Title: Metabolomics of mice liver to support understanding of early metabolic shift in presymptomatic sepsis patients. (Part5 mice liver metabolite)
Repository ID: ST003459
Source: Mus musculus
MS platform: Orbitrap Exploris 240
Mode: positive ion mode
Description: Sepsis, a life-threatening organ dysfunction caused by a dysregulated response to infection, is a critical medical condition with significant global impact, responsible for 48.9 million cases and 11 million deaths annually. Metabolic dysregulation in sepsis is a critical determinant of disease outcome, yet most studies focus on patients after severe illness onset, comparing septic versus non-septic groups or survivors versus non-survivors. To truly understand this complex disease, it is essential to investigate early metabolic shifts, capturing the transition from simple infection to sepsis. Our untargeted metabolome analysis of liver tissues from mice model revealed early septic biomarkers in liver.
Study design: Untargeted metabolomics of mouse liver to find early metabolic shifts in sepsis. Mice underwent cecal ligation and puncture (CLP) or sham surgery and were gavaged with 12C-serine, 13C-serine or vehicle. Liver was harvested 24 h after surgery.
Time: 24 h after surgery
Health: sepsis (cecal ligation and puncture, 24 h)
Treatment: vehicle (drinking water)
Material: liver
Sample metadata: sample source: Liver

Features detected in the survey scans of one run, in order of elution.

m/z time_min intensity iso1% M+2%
278.232 6.41 1.3e5 - -
807.253 6.41 1.2e5 - -
211.144 6.41 8.7e4 - -
807.454 6.41 8.7e4 - -
306.145 6.42 1.0e6 14 -
149.074 6.42 3.4e5 - -
324.189 6.42 2.9e5 - -
301.119 6.42 2.8e5 - -
649.340 6.42 1.3e5 - -
279.136 6.42 1.2e5 - -
418.753 6.43 8.7e5 43 -
482.764 6.43 6.3e5 48 -
402.233 6.43 6.3e5 19 -
417.745 6.43 4.7e5 52 -
524.598 6.43 4.7e5 103 -
544.789 6.43 3.2e5 59 -
361.714 6.43 2.1e5 - -
786.393 6.43 1.8e5 - -
632.011 6.45 7.7e5 97 -
105.033 6.45 3.5e5 - -
346.216 6.45 3.3e5 - -
431.261 6.45 3.0e5 - -
701.912 6.45 2.9e5 99 -
180.065 6.45 2.9e5 - -
491.254 6.45 2.8e5 71 -
474.260 6.45 2.2e5 74 -
474.511 6.45 2.1e5 - -
564.343 6.45 2.0e5 100 -
742.421 6.45 1.9e5 - -
613.330 6.45 1.9e5 71 -
703.127 6.45 1.8e5 - -
703.378 6.45 1.7e5 - -
780.947 6.45 1.6e5 100 -
374.239 6.45 1.4e5 - -
684.377 6.45 1.2e5 - -
281.150 6.46 7.0e5 - -
724.379 6.46 5.9e5 61 -
767.946 6.46 5.9e5 97 -
724.630 6.46 5.9e5 - -
202.107 6.46 5.7e5 - -
390.202 6.46 5.1e5 - -
216.123 6.46 5.1e5 - -
686.391 6.46 5.0e5 69 -
272.089 6.46 4.3e5 - -
724.129 6.46 3.3e5 - -
202.180 6.46 2.5e5 - -
596.331 6.46 1.8e5 - -
462.291 6.46 1.2e5 - -
81.070 6.46 1.0e5 - -
579.704 6.46 1.0e5 - -
332.218 6.47 6.0e5 - -
733.902 6.47 5.2e5 76 -
421.256 6.47 2.3e5 - -
706.386 6.47 2.2e5 76 -
156.102 6.47 2.2e5 - -
904.144 6.47 1.5e5 - -
389.588 6.47 1.5e5 - -
334.140 6.47 1.2e5 - -
316.223 6.47 1.1e5 - -
507.227 6.47 9.6e4 - -
784.083 6.48 8.3e5 122 -
588.565 6.48 7.3e5 - -
678.109 6.48 6.4e5 42 -
588.314 6.48 5.3e5 83 -
677.859 6.48 4.7e5 114 -
658.360 6.48 4.5e5 76 -
695.869 6.48 4.2e5 45 -
86.096 6.48 3.1e5 - -
359.229 6.48 3.0e5 - -
583.378 6.48 2.8e5 72 -
695.618 6.48 2.7e5 119 -
589.066 6.48 2.3e5 - -
545.334 6.48 2.1e5 84 -
623.978 6.48 1.4e5 92 -
504.258 6.48 1.3e5 - -
711.399 6.48 1.1e5 - -
276.134 6.49 9.0e5 - -
117.070 6.49 8.6e5 - -
205.083 6.49 7.5e5 12 -
249.127 6.49 6.0e5 - -
371.228 6.49 5.8e5 - -
298.116 6.49 3.9e5 - -
649.868 6.49 2.9e5 - -
259.108 6.49 2.6e5 - -
573.817 6.49 2.5e5 79 -
611.802 6.49 1.9e5 53 -
433.916 6.49 1.5e5 - -
755.393 6.49 1.5e5 - -
377.185 6.49 1.2e5 - -
222.149 6.49 1.1e5 - -
694.892 6.49 1.0e5 120 -
727.633 6.49 9.5e4 129 -
634.318 6.49 8.7e4 - -
490.785 6.50 8.2e5 54 -
378.734 6.50 8.0e5 - -
536.299 6.50 6.2e5 45 -
470.297 6.50 6.2e5 - -
458.309 6.50 5.9e5 - -
625.843 6.50 4.2e5 66 -
559.672 6.50 3.6e5 109 -
508.612 6.50 3.5e5 108 -
430.244 6.50 3.3e5 - -
530.320 6.50 2.9e5 61 -
417.565 6.50 2.7e5 72 -
460.596 6.50 2.6e5 69 -
385.713 6.50 2.4e5 - -
316.127 6.50 2.4e5 - -
420.256 6.50 1.8e5 - -
158.118 6.50 1.2e5 - -
317.147 6.51 3.7e5 - -
472.324 6.51 3.0e5 - -
492.818 6.51 2.7e5 - -
823.109 6.51 2.7e5 80 -
781.895 6.51 2.2e5 133 -
782.647 6.51 2.2e5 - -
565.048 6.51 1.9e5 - -
586.831 6.51 1.7e5 - -
690.392 6.51 1.6e5 85 -
675.881 6.51 1.5e5 69 -
196.096 6.51 1.2e5 - -
609.372 6.51 8.8e4 - -
526.961 6.52 1.1e6 88 -
287.137 6.52 9.9e5 - -
424.753 6.52 9.6e5 49 -
628.403 6.52 5.6e5 - -
387.260 6.52 5.4e5 - -
446.260 6.52 4.7e5 24 -
309.145 6.52 3.3e5 - -
166.086 6.52 3.2e5 - -
788.456 6.52 2.9e5 - -
72.081 6.52 2.3e5 - -
626.811 6.52 2.3e5 85 -
414.249 6.52 1.8e5 - -
316.212 6.52 1.7e5 - -
577.309 6.52 1.4e5 - -
409.242 6.52 1.2e5 - -
637.021 6.52 9.0e4 - -
297.127 6.53 7.1e5 - -
174.149 6.53 6.5e5 - -
565.856 6.53 4.8e5 64 -
386.719 6.53 4.5e5 - -
491.251 6.53 3.5e5 - -
578.952 6.53 2.7e5 75 -
673.359 6.53 2.4e5 63 -
382.245 6.53 2.3e5 - -
789.938 6.53 2.2e5 - -
484.275 6.53 2.0e5 100 -
636.690 6.53 1.9e5 - -
687.729 6.53 1.7e5 - -
160.133 6.53 1.0e5 - -
682.381 6.55 2.8e5 65 -
665.016 6.55 2.4e5 114 -
681.614 6.55 2.2e5 - -
418.265 6.55 2.1e5 - -
682.129 6.55 2.1e5 110 -
572.864 6.55 2.0e5 - -
366.202 6.55 2.0e5 - -
705.635 6.55 1.9e5 - -
195.088 6.55 1.8e5 - -
705.385 6.55 1.7e5 - -
388.184 6.55 1.5e5 - -
373.245 6.55 1.1e5 - -
782.931 6.56 9.7e5 88 -
372.202 6.56 3.6e5 - -
252.166 6.56 3.3e5 - -
503.325 6.56 3.2e5 - -
285.124 6.56 3.2e5 - -
463.759 6.56 3.2e5 52 -
553.348 6.56 2.9e5 - -
688.402 6.56 2.8e5 65 -
690.131 6.56 2.6e5 - -
638.387 6.56 2.3e5 - -
345.213 6.56 1.9e5 - -
689.881 6.56 1.3e5 - -
529.617 6.56 1.2e5 129 -
478.272 6.57 4.4e5 52 -
781.403 6.57 2.4e5 - -
521.301 6.57 2.4e5 - -
785.396 6.57 1.6e5 - -
334.177 6.57 1.6e5 - -
504.266 6.57 1.4e5 - -
630.701 6.57 1.3e5 - -
794.426 6.57 1.0e5 - -
875.031 6.58 6.9e5 - -
282.142 6.58 6.2e5 - -
598.356 6.58 5.5e5 33 -
578.860 6.58 5.1e5 - -
260.160 6.58 4.7e5 - -
273.121 6.58 4.6e5 - -
620.338 6.58 4.0e5 - -
438.725 6.58 2.7e5 - -
697.705 6.58 2.6e5 130 -
223.154 6.58 2.3e5 - -
566.297 6.58 2.0e5 88 -
120.081 6.58 1.8e5 - -
489.773 6.58 1.6e5 - -
733.022 6.58 1.2e5 - -
318.203 6.58 9.5e4 - -
467.238 6.59 8.7e5 48 -
874.831 6.59 7.3e5 - -
329.150 6.59 7.2e5 - -
399.260 6.59 6.1e5 - -
874.630 6.59 5.3e5 - -
875.231 6.59 4.6e5 - -
729.026 6.59 4.3e5 89 -
472.325 6.59 4.2e5 - -
729.194 6.59 3.9e5 88 -
875.431 6.59 2.3e5 - -
372.223 6.59 2.2e5 - -
688.695 6.59 2.1e5 132 -
874.430 6.59 2.0e5 - -
500.764 6.59 2.0e5 - -
799.803 6.59 1.8e5 - -
775.410 6.59 1.4e5 - -
314.217 6.59 1.3e5 - -
738.180 6.59 1.3e5 - -
800.202 6.59 1.2e5 - -
799.401 6.59 1.0e5 - -
267.168 6.60 9.4e5 - -
86.096 6.60 7.0e5 - -
797.000 6.60 4.9e5 - -
796.800 6.60 4.4e5 - -
797.200 6.60 4.3e5 - -
846.468 6.60 3.5e5 111 -
731.530 6.60 3.4e5 - -
877.635 6.60 3.2e5 - -
877.834 6.60 3.1e5 - -
797.399 6.60 3.0e5 - -
302.208 6.60 2.8e5 - -
511.793 6.60 2.8e5 68 -
731.362 6.60 2.7e5 101 -
664.335 6.60 2.4e5 - -
612.041 6.60 2.3e5 128 -
877.433 6.60 2.3e5 - -
807.405 6.60 2.2e5 - -
731.863 6.60 2.1e5 - -
796.599 6.60 1.7e5 - -
417.235 6.60 1.4e5 - -
171.113 6.60 1.2e5 - -
809.912 6.60 1.1e5 - -
368.216 6.60 1.1e5 - -
574.320 6.60 9.5e4 - -
607.369 6.61 8.4e5 103 -
336.192 6.61 8.2e5 - -
296.158 6.61 6.7e5 - -
331.989 6.61 6.4e5 64 -
368.161 6.61 5.7e5 - -
358.174 6.61 5.6e5 - -
524.003 6.61 5.3e5 91 -
497.794 6.61 4.8e5 - -
256.166 6.61 4.1e5 - -
257.150 6.61 4.0e5 - -
490.287 6.61 3.9e5 - -
373.281 6.61 3.5e5 - -
433.748 6.61 3.2e5 - -
418.209 6.61 2.9e5 - -
497.480 6.61 2.7e5 66 -
225.160 6.61 2.2e5 - -
254.094 6.61 2.1e5 - -
581.668 6.61 1.2e5 - -
401.287 6.62 1.1e6 18 -
255.132 6.62 1.1e6 - -
495.329 6.62 9.8e5 - -
449.241 6.62 8.5e5 - -
449.040 6.62 5.7e5 - -
413.755 6.62 5.2e5 - -
518.801 6.62 4.6e5 - -
566.795 6.62 4.0e5 - -
773.090 6.62 3.4e5 - -
574.528 6.62 2.9e5 50 -
574.779 6.62 2.8e5 - -
187.097 6.62 2.5e5 - -
580.321 6.62 2.4e5 - -
566.544 6.62 2.3e5 - -
755.388 6.62 2.2e5 - -
709.384 6.62 1.8e5 - -
568.346 6.62 1.3e5 - -
111.080 6.62 1.2e5 - -
803.092 6.62 9.7e4 - -
567.296 6.62 9.3e4 - -
831.416 6.63 1.0e6 - -
831.217 6.63 9.1e5 17 -
831.617 6.63 9.0e5 - -
831.819 6.63 6.5e5 - -
474.288 6.63 5.9e5 49 -
831.016 6.63 4.2e5 - -
832.017 6.63 4.0e5 - -
504.613 6.63 3.5e5 91 -
623.842 6.63 3.0e5 - -
692.849 6.63 2.7e5 83 -
693.015 6.63 2.7e5 - -
770.895 6.63 2.6e5 80 -
771.063 6.63 2.4e5 87 -
514.981 6.63 2.3e5 - -
213.160 6.63 1.8e5 - -
771.904 6.63 1.2e5 - -
377.146 6.65 8.0e5 - -
69.045 6.65 6.4e5 - -
399.128 6.65 3.9e5 - -
262.165 6.65 3.3e5 - -
334.222 6.65 2.7e5 - -
212.118 6.65 2.0e5 - -
623.591 6.65 2.0e5 102 -
657.673 6.65 1.8e5 - -
327.137 6.65 1.8e5 - -
800.005 6.65 1.7e5 - -
799.604 6.65 1.7e5 - -
668.874 6.65 1.6e5 - -
608.295 6.65 1.5e5 - -
693.348 6.65 1.3e5 - -
559.801 6.66 9.1e5 55 -
328.223 6.66 9.0e5 - -
853.476 6.66 7.9e5 85 -
596.329 6.66 3.8e5 - -
336.138 6.66 3.6e5 - -
373.245 6.66 2.6e5 - -
662.347 6.66 2.3e5 116 -
676.361 6.66 2.1e5 158 -
708.740 6.66 2.0e5 142 -
710.048 6.66 1.8e5 132 -
338.205 6.67 8.0e5 - -
203.139 6.67 6.1e5 - -
225.121 6.67 5.2e5 - -
669.853 6.67 4.0e5 84 -
658.003 6.67 3.6e5 76 -
602.037 6.67 2.7e5 - -
495.282 6.67 2.6e5 - -
749.045 6.67 1.6e5 - -
546.272 6.67 1.5e5 - -
431.592 6.67 1.4e5 - -
375.203 6.67 1.3e5 - -
803.429 6.67 9.9e4 - -
395.227 6.67 9.4e4 - -
477.618 6.68 6.8e5 81 -
639.401 6.68 4.1e5 68 -
534.312 6.68 3.4e5 - -
550.284 6.68 3.3e5 - -
602.832 6.68 2.5e5 - -
198.160 6.68 1.9e5 - -
784.071 6.68 1.8e5 155 -
253.116 6.68 1.3e5 - -
186.112 6.68 1.3e5 - -
289.116 6.69 1.0e6 - -
86.096 6.69 8.3e5 - -
621.321 6.69 7.1e5 - -
704.407 6.69 6.0e5 - -
452.044 6.69 5.0e5 - -
451.843 6.69 4.9e5 - -
811.745 6.69 4.5e5 153 -
701.878 6.69 4.1e5 86 -
452.244 6.69 4.1e5 - -
468.254 6.69 3.9e5 70 -
609.657 6.69 3.9e5 107 -
185.128 6.69 3.6e5 - -
157.134 6.69 2.8e5 - -
241.094 6.69 2.7e5 - -
634.573 6.69 2.4e5 - -
416.249 6.69 2.0e5 - -
703.048 6.69 1.9e5 - -
478.265 6.69 1.9e5 - -
199.126 6.69 1.8e5 - -
772.407 6.69 1.1e5 - -
673.363 6.69 1.1e5 - -
297.127 6.70 1.0e6 - -
670.851 6.70 7.0e5 66 -
582.810 6.70 6.8e5 - -
381.213 6.70 6.1e5 - -
554.811 6.70 6.1e5 67 -
375.130 6.70 5.5e5 - -
643.356 6.70 5.1e5 - -
582.559 6.70 4.1e5 107 -
776.409 6.70 4.0e5 155 -
207.057 6.70 3.5e5 - -
845.428 6.70 3.4e5 164 -
397.112 6.70 2.9e5 - -
594.311 6.70 2.9e5 - -
789.413 6.70 2.0e5 - -
592.316 6.70 1.9e5 - -
583.311 6.70 1.7e5 - -
358.244 6.70 1.6e5 - -
362.191 6.70 1.4e5 - -
201.123 6.70 1.2e5 - -
257.150 6.71 1.0e6 - -
275.160 6.71 7.6e5 - -
481.295 6.71 5.8e5 - -
295.114 6.71 4.6e5 - -
605.336 6.71 3.5e5 60 -
536.795 6.71 3.3e5 60 -
781.414 6.71 2.5e5 - -
703.430 6.71 2.1e5 - -
622.346 6.71 1.7e5 - -
654.345 6.71 1.5e5 - -
269.147 6.72 7.6e5 - -
275.113 6.72 6.5e5 - -
237.123 6.72 4.5e5 - -
559.344 6.72 2.2e5 - -
73.065 6.72 2.2e5 - -
393.755 6.72 1.9e5 - -
490.793 6.72 1.7e5 - -
594.877 6.72 1.7e5 - -
